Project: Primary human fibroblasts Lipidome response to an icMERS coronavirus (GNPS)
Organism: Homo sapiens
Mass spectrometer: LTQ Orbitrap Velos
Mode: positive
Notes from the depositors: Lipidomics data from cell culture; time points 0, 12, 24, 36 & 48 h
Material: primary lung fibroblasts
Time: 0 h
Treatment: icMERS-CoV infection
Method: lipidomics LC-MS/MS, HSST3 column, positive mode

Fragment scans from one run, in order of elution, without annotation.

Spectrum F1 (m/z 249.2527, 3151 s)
132.1378 (100)
118.1223 (38)

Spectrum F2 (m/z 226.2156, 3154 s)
209.2026 (13)
208.2480 (23)
192.1980 (4)
184.1176 (2)
180.2004 (4)
168.2095 (4)
167.1262 (100)
166.0544 (50)
155.1589 (3)
150.1125 (18)
141.1789 (18)
123.1499 (4)
100.1203 (16)
86.0713 (30)

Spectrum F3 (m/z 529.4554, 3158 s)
520.6649 (3)
512.3930 (9)
511.5347 (18)
510.8775 (6)
494.5569 (3)
493.4904 (4)
473.4676 (7)
471.4355 (4)
469.1998 (3)
412.4850 (100)
403.2806 (2)
329.3079 (2)
310.3587 (3)
283.3210 (5)

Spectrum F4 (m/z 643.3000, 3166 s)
626.3192 (100)
625.3609 (26)
623.7664 (2)
512.5412 (2)
341.9335 (16)
341.0146 (6)
340.0514 (9)
269.2226 (13)
268.2187 (16)
267.2942 (32)
249.2546 (3)

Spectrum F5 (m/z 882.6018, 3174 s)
865.7803 (18)
864.6770 (33)
824.7097 (21)
823.5686 (39)
822.6617 (30)
797.6910 (100)
796.8097 (12)
795.6986 (67)
781.6497 (80)
699.5132 (10)
627.6375 (73)
626.6359 (48)
625.7213 (10)
184.0416 (27)

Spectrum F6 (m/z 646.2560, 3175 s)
629.6115 (95)
628.6103 (100)
627.6623 (53)
610.8677 (15)
609.7445 (9)
600.6976 (8)
588.4327 (23)
587.7164 (7)
586.5733 (24)
585.7566 (10)
570.5449 (9)
548.7394 (11)
503.4868 (8)
468.4492 (7)

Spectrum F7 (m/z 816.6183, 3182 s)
799.7140 (15)
798.7137 (13)
773.0295 (4)
758.5582 (4)
757.5366 (29)
756.7179 (4)
731.5667 (6)
675.6097 (100)
633.5596 (7)
631.6161 (48)
630.7188 (9)
629.7346 (5)
185.0447 (4)
184.0313 (18)

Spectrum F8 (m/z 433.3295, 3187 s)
210.9494 (5)
208.9523 (5)
167.0697 (5)
149.0227 (7)
139.0384 (11)
123.1164 (4)
121.1006 (2)
109.1008 (5)
98.9840 (100)
95.0852 (4)

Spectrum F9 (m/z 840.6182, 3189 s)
755.5355 (42)
721.4764 (14)
696.4600 (53)
657.3794 (8)
655.5613 (17)
597.4831 (12)
572.4698 (73)
571.4653 (12)
550.4904 (31)
305.9771 (11)
227.1995 (24)
207.9968 (9)
184.0725 (77)
146.9811 (100)

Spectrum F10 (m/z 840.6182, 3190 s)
823.7512 (4)
822.6544 (8)
782.7627 (8)
781.6573 (4)
780.6304 (15)
755.6090 (68)
753.6256 (2)
699.6198 (19)
656.3944 (4)
655.6498 (100)
653.6398 (4)

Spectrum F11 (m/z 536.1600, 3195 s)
503.1054 (10)
415.0349 (59)
359.0272 (16)
344.9750 (12)
341.0164 (10)
326.9639 (4)
299.0606 (100)
281.0500 (71)
239.0939 (7)
223.0626 (10)
221.0835 (11)
167.0548 (10)
149.0443 (45)
147.0652 (4)

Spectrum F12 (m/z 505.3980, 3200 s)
496.7079 (6)
489.1801 (6)
488.5063 (14)
487.5131 (100)
486.5062 (7)
469.4940 (10)
461.5439 (8)
459.5586 (4)
449.4025 (18)
447.4336 (12)
445.4658 (17)
417.2661 (9)
377.3821 (5)
283.1103 (14)

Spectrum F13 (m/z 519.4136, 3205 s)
503.1774 (5)
502.5122 (8)
501.5586 (100)
500.7515 (4)
489.5963 (8)
487.5879 (3)
484.3618 (3)
463.4477 (7)
461.4237 (7)
459.4199 (7)
379.3966 (2)
281.2242 (3)
264.2762 (6)
263.2630 (17)

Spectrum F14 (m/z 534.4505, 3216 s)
516.5306 (76)
516.4797 (52)
462.4475 (90)
461.4521 (47)
356.3875 (74)
350.3784 (67)
283.2199 (41)
187.9899 (43)
179.1072 (52)
123.1166 (100)
121.1009 (60)
111.1168 (51)
109.1011 (67)
104.9995 (45)

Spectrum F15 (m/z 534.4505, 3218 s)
518.4030 (5)
517.5188 (37)
516.5049 (100)
504.4014 (5)
502.6717 (6)
499.5481 (7)
498.7971 (5)
490.6599 (7)
478.5749 (5)
476.5302 (11)
462.5624 (7)
461.5177 (6)
432.4699 (5)
404.3346 (5)

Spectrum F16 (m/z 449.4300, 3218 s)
431.4308 (100)
379.4052 (18)
365.3458 (27)
351.3011 (20)
337.2834 (18)
323.2808 (24)
309.2285 (30)
295.2216 (22)
291.1684 (27)
290.1508 (20)
281.2321 (22)
267.1999 (22)
225.1460 (17)
141.0578 (17)

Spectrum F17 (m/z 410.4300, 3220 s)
393.3124 (16)
392.3345 (26)
382.4132 (10)
375.2806 (3)
374.4370 (4)
369.1482 (4)
368.4177 (4)
352.3716 (4)
350.3780 (4)
341.1652 (3)
340.4229 (100)
284.2809 (4)

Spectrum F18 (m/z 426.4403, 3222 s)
408.4191 (65)
396.4194 (75)
366.3819 (43)
364.2435 (49)
346.8690 (47)
330.0352 (42)
133.0852 (63)
109.1011 (100)
103.8806 (41)
95.0852 (53)

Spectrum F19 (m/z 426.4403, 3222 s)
418.4785 (6)
410.1259 (6)
409.3949 (100)
408.3889 (62)
370.3958 (7)
368.2844 (8)
366.4118 (6)
356.4062 (7)
354.4380 (7)
286.8920 (6)
259.2566 (16)
241.2053 (6)
155.1888 (7)
127.9172 (7)

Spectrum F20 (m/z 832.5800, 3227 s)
815.7037 (3)
814.7133 (5)
774.5614 (2)
773.5654 (100)
772.6104 (12)
745.6183 (9)
649.5513 (15)
648.6158 (3)
647.5879 (3)
355.0005 (9)
183.9999 (62)

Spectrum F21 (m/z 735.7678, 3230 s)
578.6556 (2)
452.4930 (2)
387.2871 (6)
369.3908 (33)
368.3874 (34)
227.2011 (2)
187.0805 (3)
186.0772 (21)
185.0763 (25)
184.0727 (100)
106.8771 (2)

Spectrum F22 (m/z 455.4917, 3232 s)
441.1825 (20)
399.1351 (20)
395.4060 (100)
370.2709 (18)
353.3960 (31)
337.3647 (30)
333.8715 (16)
329.1711 (17)
315.1508 (19)
269.2468 (34)
255.2319 (36)
187.1427 (35)
114.0911 (47)
111.0439 (18)

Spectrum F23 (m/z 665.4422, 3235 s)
665.4337 (19)
652.9834 (10)
648.5471 (27)
497.2707 (20)
484.7677 (9)
438.1771 (10)
366.4265 (10)
309.2767 (41)
258.8758 (9)
240.7877 (9)
227.2006 (9)
215.8723 (10)
184.0730 (100)
126.0543 (9)

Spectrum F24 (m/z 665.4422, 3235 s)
655.9290 (8)
648.6102 (35)
647.6470 (100)
646.8538 (16)
630.5723 (56)
629.5647 (9)
609.5754 (61)
608.3909 (10)
607.6624 (27)
605.5656 (16)
591.4764 (10)
553.2125 (8)
309.3634 (15)
184.1585 (9)

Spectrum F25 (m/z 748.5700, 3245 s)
730.5260 (16)
624.5964 (10)
390.2773 (44)
388.2673 (11)
385.3112 (5)
364.2615 (11)
361.3099 (2)
359.2419 (12)
186.0624 (10)
185.0063 (25)
184.0161 (100)

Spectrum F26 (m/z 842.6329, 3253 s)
783.4870 (7)
701.5480 (9)
659.4991 (56)
657.5757 (5)
637.5151 (10)
609.4164 (4)
570.4987 (4)
311.2937 (55)
307.2619 (34)
305.9786 (9)
297.2772 (4)
281.2465 (53)
184.0727 (100)
146.9814 (34)

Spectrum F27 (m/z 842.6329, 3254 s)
824.9734 (9)
784.7577 (15)
783.7117 (100)
782.6334 (7)
768.7743 (10)
701.6501 (79)
659.6478 (18)
657.7515 (80)
656.6517 (11)
311.3588 (18)
307.3105 (10)
305.8535 (5)
281.2775 (17)
184.0064 (5)

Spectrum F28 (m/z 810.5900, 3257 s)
793.7538 (6)
792.9803 (3)
767.6718 (3)
751.6057 (26)
723.6041 (4)
712.6920 (2)
627.6304 (4)
625.6501 (8)
528.3219 (8)
506.3438 (3)
208.0208 (4)
186.0653 (8)
185.0357 (24)
184.0677 (100)

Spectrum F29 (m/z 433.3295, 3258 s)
320.9196 (2)
212.9463 (2)
210.9495 (22)
208.9524 (15)
149.0228 (6)
137.1317 (3)
123.1165 (4)
121.1012 (2)
111.1166 (3)
109.1009 (5)
98.9840 (100)
97.1009 (4)
95.0853 (4)

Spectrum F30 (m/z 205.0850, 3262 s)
188.1139 (20)
187.2078 (56)
170.1613 (5)
164.0088 (26)
163.1693 (12)
149.1797 (100)
145.1448 (8)
135.1372 (20)
121.9111 (3)

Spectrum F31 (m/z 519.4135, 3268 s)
503.2924 (5)
502.4154 (13)
501.4807 (100)
491.3901 (4)
483.5450 (9)
473.4055 (5)
463.4579 (14)
461.4939 (24)
459.3987 (13)
431.4514 (5)
407.3117 (5)
393.3929 (7)
281.1150 (4)
165.1696 (7)

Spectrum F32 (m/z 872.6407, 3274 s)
469.3506 (16)
455.3353 (29)
441.3195 (15)
427.3040 (30)
283.2621 (71)
269.2463 (96)
264.2675 (19)
255.2307 (63)
241.2152 (100)
241.1425 (31)
187.0958 (28)
184.0726 (42)
169.0853 (17)
111.0437 (15)

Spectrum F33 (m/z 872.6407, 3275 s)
813.5333 (57)
687.7932 (6)
683.6578 (6)
655.4792 (100)
627.4722 (100)
548.6802 (6)
469.3733 (20)
455.3788 (29)
441.4105 (19)
427.3510 (28)
283.2177 (27)
269.2026 (22)
255.1788 (20)
241.1848 (25)

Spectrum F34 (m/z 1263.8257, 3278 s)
1254.7284 (22)
1245.9562 (16)
1181.0785 (16)
1178.9462 (30)
1173.8862 (17)
972.9181 (100)
971.8936 (65)
971.0294 (45)
969.9103 (35)
968.7932 (15)
838.2240 (18)
832.5756 (16)
794.0933 (14)
470.1660 (19)

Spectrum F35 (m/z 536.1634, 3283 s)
415.0350 (50)
359.0273 (16)
344.9752 (21)
341.0166 (10)
326.9642 (6)
299.0606 (100)
281.0501 (72)
239.0942 (6)
225.0421 (4)
223.0628 (11)
221.0836 (12)
167.0548 (12)
149.0444 (56)
147.0651 (5)

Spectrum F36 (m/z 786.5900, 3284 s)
743.5197 (35)
727.5233 (6)
726.5288 (3)
663.6613 (3)
645.5405 (5)
521.3406 (3)
402.2981 (3)
186.0060 (7)
185.0066 (21)
184.0092 (100)

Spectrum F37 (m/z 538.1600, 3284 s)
505.1042 (18)
417.0333 (99)
416.0347 (14)
361.0247 (22)
346.9729 (19)
301.0578 (100)
300.0613 (37)
299.0607 (83)
283.0474 (67)
282.0506 (27)
281.0502 (58)
167.0549 (17)
151.0410 (21)
149.0444 (74)

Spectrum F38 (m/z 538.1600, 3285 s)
521.7928 (5)
521.1187 (100)
519.7344 (3)
505.1745 (38)
504.2171 (3)
283.0680 (12)
282.0475 (5)
281.0396 (9)

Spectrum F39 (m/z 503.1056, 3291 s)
415.0347 (44)
359.0271 (21)
344.9752 (46)
341.0165 (13)
326.9644 (14)
299.0606 (82)
281.0501 (53)
239.0941 (11)
221.0834 (19)
167.0548 (23)
149.0444 (100)
147.0651 (9)

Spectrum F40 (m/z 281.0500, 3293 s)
264.2300 (14)
263.1664 (100)
262.2323 (13)
245.2115 (28)
235.1909 (12)
223.1946 (9)
221.1688 (17)
207.0573 (18)
206.1603 (16)
182.1975 (8)
169.1963 (14)
168.1533 (41)
166.2006 (10)
123.1057 (10)

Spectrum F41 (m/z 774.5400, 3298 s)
756.5961 (17)
633.7135 (2)
391.0658 (6)
390.3054 (100)
385.3457 (32)
292.3063 (2)
185.0538 (6)
184.0784 (24)

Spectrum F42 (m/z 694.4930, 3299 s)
638.4030 (3)
582.3381 (5)
570.5195 (51)
186.0768 (9)
185.0763 (22)
184.0725 (100)
146.9812 (12)

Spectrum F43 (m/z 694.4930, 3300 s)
677.7308 (7)
676.6495 (18)
675.7700 (7)
658.2477 (3)
638.5771 (7)
636.5870 (7)
635.4720 (3)
634.4633 (3)
607.6187 (3)
606.9564 (2)
579.6873 (8)
570.5991 (100)
185.0661 (8)
184.0172 (33)

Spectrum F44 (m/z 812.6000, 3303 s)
794.8043 (4)
769.5211 (31)
754.7435 (4)
753.5863 (26)
752.6891 (4)
725.6183 (34)
714.6129 (11)
671.6908 (7)
627.6314 (79)
605.6608 (21)
207.9975 (29)
186.0285 (11)
185.0550 (28)
184.0776 (100)

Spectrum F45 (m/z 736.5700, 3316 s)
186.0772 (11)
185.0765 (26)
184.0729 (100)
124.9995 (3)

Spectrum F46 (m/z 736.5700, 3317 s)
718.6165 (6)
612.7137 (3)
378.2912 (15)
359.3170 (5)
186.0380 (12)
185.0352 (31)
184.0374 (100)

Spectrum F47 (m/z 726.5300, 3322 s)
708.5876 (29)
707.5763 (14)
667.5505 (3)
666.6091 (3)
609.7198 (6)
608.7290 (11)
585.6211 (3)
366.2632 (44)
365.2792 (100)
364.2947 (79)
363.3325 (20)
362.3123 (30)
361.2892 (19)

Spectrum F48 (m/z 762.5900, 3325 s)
719.5441 (33)
621.5662 (4)
497.2978 (2)
402.3091 (4)
186.0326 (9)
185.0358 (26)
184.0516 (100)

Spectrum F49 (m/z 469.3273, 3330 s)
452.4757 (100)
451.4558 (86)
450.4675 (23)
427.3126 (6)
411.4330 (13)
410.2210 (8)
409.4408 (24)
383.1475 (8)
339.3882 (6)
330.2879 (6)
329.2696 (34)
283.3092 (9)
259.2892 (7)
171.0181 (6)

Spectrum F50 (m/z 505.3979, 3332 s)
496.9071 (14)
489.0771 (16)
488.3390 (23)
487.4315 (100)
475.3706 (10)
447.4296 (11)
445.4412 (12)
429.3367 (10)
417.2653 (13)
379.3853 (7)
309.2929 (7)
283.0617 (25)
281.0267 (15)
151.1542 (8)

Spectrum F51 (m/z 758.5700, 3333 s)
699.5708 (18)
698.5980 (22)
575.6531 (2)
574.5674 (2)
503.0481 (5)
429.2095 (2)
281.0585 (4)
184.0557 (100)

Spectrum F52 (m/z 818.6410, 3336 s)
801.7361 (5)
800.6848 (6)
775.7151 (5)
760.7980 (5)
759.7172 (24)
758.9419 (3)
678.7257 (2)
677.6558 (100)
635.6412 (4)
633.7183 (9)
552.3180 (4)
309.2691 (10)
255.2352 (8)
184.0405 (82)

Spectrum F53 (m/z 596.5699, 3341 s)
579.5999 (100)
578.6004 (95)
577.6979 (13)
561.5656 (17)
560.7040 (9)
540.5397 (8)
538.5610 (44)
536.5825 (10)
520.6370 (20)
495.3229 (9)
340.3566 (12)
324.3430 (20)
283.2946 (18)
272.2191 (21)

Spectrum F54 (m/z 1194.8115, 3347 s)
953.6755 (12)
952.9995 (8)
899.8519 (13)
897.5404 (39)
843.6461 (14)
841.2576 (100)
787.6519 (15)
785.4355 (94)
784.5342 (19)
731.5220 (68)
729.2717 (80)
675.4708 (46)
619.3473 (30)
563.2292 (21)

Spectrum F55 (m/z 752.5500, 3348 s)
734.6569 (65)
611.6628 (22)
392.3489 (54)
391.3748 (95)
390.3649 (59)
389.3917 (39)
388.3701 (45)
387.3792 (21)
366.3263 (49)
365.3481 (100)
364.3428 (72)
363.3761 (16)
362.3677 (20)
361.3716 (16)

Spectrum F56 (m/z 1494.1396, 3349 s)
1435.1984 (5)
943.8011 (6)
917.7860 (5)
774.6384 (13)
761.7094 (6)
760.6584 (100)
748.7454 (13)
734.6450 (80)
733.8484 (5)

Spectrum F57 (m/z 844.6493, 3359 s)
833.1473 (3)
785.5698 (3)
703.5705 (4)
661.5154 (13)
478.3250 (5)
309.2776 (41)
281.2468 (44)
266.0948 (3)
185.0762 (4)
184.0726 (100)
146.9809 (10)
137.1319 (5)
116.9104 (3)
105.0700 (3)

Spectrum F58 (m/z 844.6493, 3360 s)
827.8234 (17)
826.8649 (35)
800.6920 (13)
786.7266 (28)
785.7039 (100)
784.6240 (37)
703.6628 (99)
659.7719 (51)
597.5988 (16)
578.7189 (9)
367.3681 (12)
309.3283 (42)
281.2515 (36)
184.0145 (9)

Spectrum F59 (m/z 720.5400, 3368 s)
579.5780 (100)
578.6443 (29)
577.6233 (11)
184.0264 (7)

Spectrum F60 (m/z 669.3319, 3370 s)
652.3672 (89)
651.7592 (16)
650.8314 (8)
649.6928 (2)
340.0145 (30)
295.2659 (100)
277.2688 (10)

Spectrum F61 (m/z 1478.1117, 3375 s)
1469.6433 (5)
1460.3508 (8)
1435.2476 (11)
1430.9044 (6)
1419.1399 (12)
1416.7955 (4)
1346.0237 (5)
1187.0073 (9)
774.8101 (9)
761.6962 (4)
760.6257 (100)
733.8419 (6)
718.5783 (49)
692.6526 (7)

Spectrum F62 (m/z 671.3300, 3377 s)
654.4042 (100)
653.7704 (34)
652.7556 (9)
652.1359 (4)
554.0162 (2)
540.6946 (2)
342.0517 (15)
341.1086 (6)
340.0948 (12)
297.3192 (34)
296.3449 (26)
295.3070 (51)

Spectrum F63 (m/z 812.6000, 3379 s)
795.7131 (2)
794.6229 (3)
753.6407 (8)
725.7299 (8)
714.7842 (4)
627.6462 (30)
605.7241 (7)
311.2742 (3)
208.0179 (7)
186.0615 (11)
185.0796 (29)
184.0836 (100)

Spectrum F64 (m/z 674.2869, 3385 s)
657.4902 (51)
656.7053 (95)
655.7671 (100)
638.7421 (12)
631.7259 (7)
627.5100 (10)
616.6339 (18)
615.6397 (9)
581.4181 (8)
556.5736 (18)
364.3673 (37)
343.0580 (8)
336.2362 (9)
311.3327 (12)

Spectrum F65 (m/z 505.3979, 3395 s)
490.4780 (50)
462.7990 (35)
272.2886 (37)
257.2696 (41)
207.2059 (38)
149.0434 (52)
123.1163 (96)
111.1167 (52)
109.1005 (61)
108.0438 (100)
106.8756 (34)
97.1011 (55)
95.0853 (49)

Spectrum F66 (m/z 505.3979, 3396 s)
496.8926 (16)
490.5193 (15)
489.4892 (16)
488.5576 (19)
487.5842 (100)
470.3388 (9)
447.4763 (10)
446.4871 (10)
445.5337 (10)
419.5091 (18)
417.1682 (12)
281.0361 (8)
221.1891 (9)
193.1863 (8)

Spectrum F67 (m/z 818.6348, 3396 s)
801.6621 (5)
800.6638 (13)
775.7039 (4)
760.8102 (5)
759.6766 (16)
678.5624 (2)
677.6329 (100)
633.7308 (24)
563.6860 (3)
552.4755 (2)
184.0393 (26)

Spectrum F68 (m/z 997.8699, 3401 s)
981.1499 (31)
979.8416 (87)
965.9216 (21)
954.7834 (19)
953.7922 (26)
939.9014 (100)
938.1682 (51)
921.9912 (53)
914.8478 (24)
841.3833 (26)
810.8599 (36)
804.2231 (25)
697.8452 (34)
456.4816 (19)

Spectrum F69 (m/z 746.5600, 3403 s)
606.4293 (5)
605.6541 (100)
604.7444 (16)
603.7080 (9)
184.1149 (15)

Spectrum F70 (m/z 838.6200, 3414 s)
820.7002 (4)
791.7437 (10)
780.5891 (2)
779.6613 (5)
761.5667 (5)
653.6370 (61)
262.0491 (7)
186.0724 (9)
185.0349 (27)
184.0096 (100)

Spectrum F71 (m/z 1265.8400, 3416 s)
1249.1285 (69)
1230.1285 (46)
1223.0316 (40)
1178.0355 (76)
1128.2919 (82)
1116.0458 (61)
1095.0277 (43)
940.1708 (69)
927.8740 (45)
895.8928 (59)
808.8103 (44)
730.6145 (100)
613.2576 (78)
561.3137 (40)

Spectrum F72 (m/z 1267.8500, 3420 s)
1250.9362 (25)
1250.1044 (100)
1236.4182 (41)
1215.2173 (53)
1208.1221 (63)
1145.3384 (54)
1037.6880 (45)
886.7168 (30)
768.6868 (49)
751.7180 (55)
665.9538 (26)
572.3201 (28)
483.6528 (40)
311.2220 (48)

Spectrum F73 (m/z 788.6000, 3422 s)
745.5359 (3)
186.0530 (8)
185.0272 (21)
184.0380 (100)

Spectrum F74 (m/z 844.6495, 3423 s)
827.6218 (15)
826.7340 (45)
808.8967 (11)
801.7106 (18)
786.7855 (31)
785.6703 (65)
784.8156 (14)
703.6527 (60)
661.6573 (13)
659.7228 (100)
504.5016 (9)
503.4944 (13)
283.2671 (10)
184.1424 (19)

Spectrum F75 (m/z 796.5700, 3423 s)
737.5082 (4)
655.5548 (12)
613.5146 (11)
591.5326 (6)
265.2709 (6)
264.2676 (7)
186.0771 (3)
185.0764 (9)
184.0727 (100)
146.9813 (15)
124.9994 (2)

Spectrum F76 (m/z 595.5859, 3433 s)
578.6094 (16)
577.4752 (37)
549.6027 (2)
539.4362 (3)
538.4438 (5)
537.5831 (100)
536.9441 (7)
535.5921 (6)
521.6625 (2)
502.2435 (3)
477.5464 (2)
355.1946 (3)
339.2472 (5)
311.3568 (3)

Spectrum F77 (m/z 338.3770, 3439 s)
322.1343 (6)
321.3122 (100)
320.2222 (32)
310.2357 (4)
303.2469 (47)
296.1344 (4)
282.3248 (5)
268.2965 (4)
254.3111 (7)
240.2830 (9)
212.1922 (6)
156.1290 (3)
137.1835 (5)
135.0871 (3)

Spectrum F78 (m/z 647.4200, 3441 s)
647.4218 (87)
591.3564 (100)
535.3551 (14)
535.2884 (46)
479.2315 (7)
173.1320 (4)

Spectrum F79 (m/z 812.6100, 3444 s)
753.5880 (27)
725.6392 (3)
627.6533 (10)
605.6113 (3)
207.9653 (3)
184.8772 (8)
184.0482 (100)

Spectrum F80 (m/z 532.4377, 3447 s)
515.4785 (100)
514.4931 (25)
497.5532 (2)
486.5161 (2)
474.4456 (3)
473.4116 (3)
472.5341 (3)
350.3656 (3)
346.2460 (6)
345.3531 (3)
332.2477 (4)
273.2436 (3)

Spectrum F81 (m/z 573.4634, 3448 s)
556.4760 (10)
555.5696 (39)
554.6019 (10)
515.5884 (8)
468.4098 (8)
442.5318 (36)
441.5321 (100)
412.4311 (4)
384.4464 (6)
383.3449 (4)
355.3259 (3)
300.2116 (3)
299.3048 (5)
233.1984 (3)

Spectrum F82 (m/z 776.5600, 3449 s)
758.6333 (18)
635.6159 (2)
392.9295 (5)
392.3041 (100)
385.3043 (36)
294.3260 (2)
185.0124 (4)
184.0313 (17)

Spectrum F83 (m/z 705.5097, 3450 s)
688.7093 (17)
687.6509 (84)
686.7562 (48)
669.7830 (15)
647.5391 (36)
645.7267 (22)
564.6043 (23)
392.3568 (17)
366.2715 (49)
365.2792 (45)
364.2552 (26)
341.3511 (15)
340.3007 (17)
184.0051 (100)

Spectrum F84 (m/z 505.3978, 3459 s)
497.0238 (9)
488.3208 (17)
487.4895 (100)
469.5573 (8)
449.5338 (8)
447.4030 (6)
429.4798 (6)
421.5070 (6)
417.3029 (13)
365.2313 (6)
337.4168 (7)
283.1058 (5)
281.1978 (7)
151.0507 (8)

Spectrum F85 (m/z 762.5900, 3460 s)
744.6803 (2)
378.2626 (3)
186.0273 (10)
185.0326 (25)
184.0257 (100)

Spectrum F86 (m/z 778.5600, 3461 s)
760.6857 (45)
759.6862 (7)
637.6409 (5)
394.3052 (53)
393.3299 (100)
392.3480 (71)
390.3329 (81)
389.3915 (32)
387.3333 (23)
386.3407 (34)
385.3284 (17)
295.3160 (2)
283.2488 (3)
184.0035 (3)

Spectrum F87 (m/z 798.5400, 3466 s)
756.2988 (5)
755.6018 (100)
739.6190 (23)
675.6455 (10)
657.6638 (17)
505.3376 (3)
487.3198 (2)
414.3204 (5)
184.0704 (3)

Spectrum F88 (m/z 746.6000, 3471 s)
605.6738 (29)
604.6716 (3)
185.0614 (4)
184.0886 (100)

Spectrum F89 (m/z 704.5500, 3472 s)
686.5394 (4)
563.5390 (9)
366.2653 (9)
365.2634 (16)
364.2596 (11)
341.2944 (68)
340.2917 (100)
339.2884 (58)
315.2787 (5)
314.2761 (9)
313.2729 (7)
267.2870 (3)
185.0764 (4)
184.0727 (64)

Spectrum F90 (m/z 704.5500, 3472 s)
686.6296 (36)
685.6824 (7)
563.6015 (44)
393.2793 (3)
392.3322 (8)
391.3186 (11)
390.2856 (7)
366.2593 (54)
365.2916 (100)
364.2791 (72)
341.3166 (18)
340.2985 (26)
339.2993 (17)
184.0374 (5)

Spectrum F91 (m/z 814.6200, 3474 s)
796.6952 (7)
771.5538 (99)
755.5598 (23)
691.6472 (7)
673.6517 (11)
634.6075 (4)
629.6105 (47)
530.4108 (7)
521.2397 (5)
430.2642 (8)
367.2119 (5)
185.9750 (8)
184.9968 (26)
184.0011 (100)
